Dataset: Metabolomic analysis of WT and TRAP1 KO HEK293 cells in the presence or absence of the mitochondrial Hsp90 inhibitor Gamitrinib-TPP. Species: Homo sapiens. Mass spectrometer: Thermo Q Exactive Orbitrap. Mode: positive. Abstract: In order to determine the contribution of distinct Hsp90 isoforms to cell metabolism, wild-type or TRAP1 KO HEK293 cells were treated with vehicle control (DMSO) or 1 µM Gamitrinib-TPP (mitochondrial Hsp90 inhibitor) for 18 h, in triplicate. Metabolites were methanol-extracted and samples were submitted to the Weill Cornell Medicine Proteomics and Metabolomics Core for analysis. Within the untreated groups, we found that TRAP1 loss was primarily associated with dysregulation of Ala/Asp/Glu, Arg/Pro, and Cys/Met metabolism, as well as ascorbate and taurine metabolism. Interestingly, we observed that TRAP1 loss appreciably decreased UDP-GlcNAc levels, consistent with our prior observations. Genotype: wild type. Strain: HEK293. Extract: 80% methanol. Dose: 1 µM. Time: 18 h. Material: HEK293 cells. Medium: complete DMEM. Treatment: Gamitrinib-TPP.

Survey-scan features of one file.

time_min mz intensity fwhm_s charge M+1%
7.38 141.091 2.1e4 73 - -
7.38 184.133 1.8e4 14 - -
7.38 147.053 1.7e4 11 - -
7.38 150.055 1.7e4 11 - -
7.38 170.081 1.6e4 14 - -
7.38 344.227 1.6e4 16 - -
7.38 400.244 1.5e4 16 - -
7.40 118.091 8.4e4 15 - -
7.40 324.090 5.3e4 11 - -
7.40 209.078 1.8e4 14 - -
7.40 226.085 1.8e4 21 - -
7.40 288.030 1.5e4 6 - -
7.42 118.083 8.1e4 10 - -
7.42 118.092 3.1e4 16 - -
7.42 322.040 2.3e4 10 - -
7.42 249.001 2.1e4 10 - -
7.42 278.903 1.7e4 8 - -
7.42 313.051 1.6e4 8 - -
7.42 127.075 1.5e4 41 - -
7.44 120.966 5.9e4 261 - -
7.44 141.102 2.3e4 73 - -
7.44 184.920 2.2e4 15 - -
7.44 321.914 2.1e4 11 - -
7.44 248.005 1.9e4 13 - -
7.44 372.103 1.6e4 8 - -
7.44 167.101 1.5e4 15 - -
7.46 315.166 1.3e5 10 - -
7.46 344.983 2.2e4 11 - -
7.46 234.918 1.8e4 14 - -
7.46 189.970 1.7e4 11 - -
7.46 286.996 1.7e4 6 - -
7.48 155.054 7.8e4 16 - -
7.48 310.128 3.3e4 15 - -
7.48 192.102 2.5e4 14 - -
7.48 221.092 1.9e4 10 - -
7.50 220.069 2.7e4 9 - -
7.50 193.143 2.2e4 73 - -
7.50 358.070 2.0e4 24 - -
7.50 153.102 1.9e4 67 - -
7.50 207.124 1.9e4 23 - -
7.50 150.128 1.7e4 50 - -
7.50 155.107 1.6e4 18 - -
7.50 203.184 1.6e4 61 - -
7.50 183.025 1.5e4 11 - -
7.52 318.077 1.2e5 39 - -
7.52 176.029 8.4e4 13 - -
7.52 180.077 4.5e4 15 - -
7.52 173.078 1.7e4 16 - -
7.52 250.178 1.5e4 9 - -
7.54 236.074 7.8e4 20 - -
7.54 400.080 3.3e4 30 - -
7.54 390.153 3.1e4 14 - -
7.54 127.050 2.9e4 20 - -
7.54 374.046 1.9e4 9 - -
7.54 323.909 1.8e4 10 - -
7.56 177.069 7.7e4 14 - -
7.56 214.091 5.5e4 16 - -
7.56 282.030 4.5e4 18 - -
7.56 211.996 4.1e4 14 - -
7.56 205.056 2.8e4 18 - -
7.56 292.044 2.8e4 24 - -
7.56 187.058 2.8e4 19 - -
7.56 164.057 2.1e4 9 - -
7.56 186.039 1.9e4 9 - -
7.56 365.156 1.6e4 11 - -
7.59 301.150 1.4e5 14 - -
7.59 460.224 8.5e4 13 1 33
7.59 139.018 5.2e4 28 - -
7.59 476.202 3.5e4 10 - -
7.59 475.987 3.3e4 15 - -
7.59 298.061 3.2e4 15 - -
7.59 188.128 3.2e4 79 - -
7.59 118.123 2.9e4 20 - -
7.59 274.113 2.9e4 18 - -
7.59 236.021 2.5e4 11 - -
7.59 276.067 2.2e4 20 - -
7.59 122.060 2.2e4 7 - -
7.59 149.071 2.2e4 51 - -
7.59 143.107 1.9e4 27 - -
7.59 147.998 1.6e4 63 - -
7.59 181.015 1.6e4 6 - -
7.59 280.075 1.5e4 14 - -
7.59 122.547 1.4e4 22 - -
7.61 342.170 1.3e5 13 1 13
7.61 438.242 9.5e4 11 1 30
7.61 416.260 8.8e4 13 1 38
7.61 367.169 7.4e4 11 - -
7.61 361.164 3.6e4 11 - -
7.61 174.132 3.4e4 10 - -
7.61 194.085 3.3e4 14 - -
7.61 542.227 2.7e4 13 - -
7.61 82.065 2.7e4 16 - -
7.61 432.238 2.6e4 15 - -
7.61 252.102 2.6e4 15 - -
7.61 383.146 2.5e4 13 - -
7.61 123.100 2.5e4 26 - -
7.61 100.051 2.3e4 23 - -
7.61 219.134 2.1e4 14 - -
7.61 87.093 1.8e4 9 - -
7.63 329.142 1.7e5 22 1 12
7.63 271.096 1.3e5 16 1 12
7.63 146.081 1.0e5 15 - -
7.63 345.187 9.6e4 13 1 29
7.63 348.174 8.5e4 14 1 26
7.63 326.192 7.5e4 11 1 12
7.63 405.128 7.2e4 13 - -
7.63 334.054 6.6e4 40 - -
7.63 217.092 5.6e4 14 - -
7.63 234.024 4.9e4 16 - -
7.63 180.044 2.9e4 30 - -
7.63 529.092 2.4e4 14 - -
7.63 320.075 2.3e4 29 - -
7.63 369.135 2.2e4 10 - -
7.63 274.043 2.1e4 19 - -
7.63 363.117 2.1e4 9 - -
7.63 454.005 2.1e4 11 - -
7.63 487.130 2.0e4 10 - -
7.63 262.060 1.9e4 10 - -
7.63 129.054 1.9e4 36 - -
7.63 251.068 1.8e4 19 - -
7.63 458.018 1.7e4 23 - -
7.63 153.065 1.6e4 36 - -
7.65 133.099 2.5e5 14 - -
7.65 248.149 2.0e5 13 1 12
7.65 258.069 1.5e5 20 - -
7.65 293.078 1.5e5 20 1 15
7.65 389.150 1.1e5 15 - -
7.65 364.152 9.7e4 13 - -
7.65 168.063 9.6e4 11 - -
7.65 152.070 5.0e4 21 - -
7.65 106.972 3.5e4 82 - -
7.65 158.081 3.2e4 47 - -
7.65 471.154 3.1e4 15 - -
7.65 207.088 2.9e4 51 - -
7.65 296.095 2.6e4 24 - -
7.65 115.075 2.4e4 24 - -
7.65 230.231 2.1e4 45 - -
7.65 166.048 2.1e4 54 - -
7.65 121.086 2.0e4 45 - -
7.65 302.154 1.8e4 13 - -
7.65 235.080 1.7e4 15 - -
7.65 140.071 1.7e4 10 - -
7.65 143.118 1.6e4 68 - -
7.65 223.052 1.5e4 24 - -
7.65 125.096 1.5e4 12 - -
7.67 537.166 2.0e4 22 - -
7.67 227.037 2.0e4 8 - -
7.67 201.072 1.8e4 57 - -
7.67 105.996 1.5e4 22 - -
7.69 132.118 2.7e4 15 - -
7.69 364.033 1.7e4 13 - -
7.71 132.098 1.7e5 8 - -
7.71 174.124 5.1e4 17 - -
7.73 174.076 2.6e4 13 - -
7.73 196.058 2.6e4 10 - -
7.73 130.061 1.6e4 16 - -
7.73 316.080 1.6e4 19 - -
7.75 168.946 8.2e4 27 - -
7.75 156.065 2.7e4 17 - -
7.75 278.903 1.7e4 17 - -
7.75 153.091 1.5e4 14 - -
7.78 214.064 5.0e4 14 - -
7.78 304.899 2.0e4 48 - -
7.78 220.971 1.9e4 22 - -
7.78 444.894 1.7e4 22 - -
7.78 109.076 1.6e4 51 - -
7.80 234.918 2.6e4 17 - -
7.80 140.969 2.3e4 12 - -
7.80 302.974 2.2e4 16 - -
7.80 323.910 1.4e4 16 - -
7.82 247.004 2.3e5 14 1 13
7.82 350.121 1.9e5 14 1 19
7.82 144.927 1.7e5 52 - -
7.82 262.982 1.2e5 18 - -
7.82 138.055 8.2e4 27 - -
7.82 329.007 8.0e4 16 1 21
7.82 372.103 6.2e4 14 - -
7.82 210.956 2.8e4 42 - -
7.82 286.996 2.7e4 13 - -
7.82 304.008 2.5e4 18 - -
7.82 321.914 2.3e4 45 - -
7.82 160.901 2.3e4 49 - -
7.82 134.117 2.1e4 36 - -
7.82 207.124 1.9e4 43 - -
7.82 208.082 1.7e4 71 - -
7.82 270.965 1.6e4 16 - -
7.82 146.925 1.5e4 12 - -
7.82 278.956 1.5e4 10 - -
7.82 411.010 1.5e4 9 - -
7.84 186.995 9.6e4 46 - -
7.84 160.108 6.5e4 17 - -
7.84 223.008 3.0e4 49 - -
7.84 344.984 3.0e4 14 - -
7.84 184.920 3.0e4 21 - -
7.84 288.030 2.0e4 13 - -
7.84 338.884 2.0e4 67 - -
7.86 226.988 2.7e4 27 - -
7.86 173.078 2.0e4 28 - -
7.89 178.086 2.0e5 14 1 9
7.89 179.994 4.0e4 27 - -
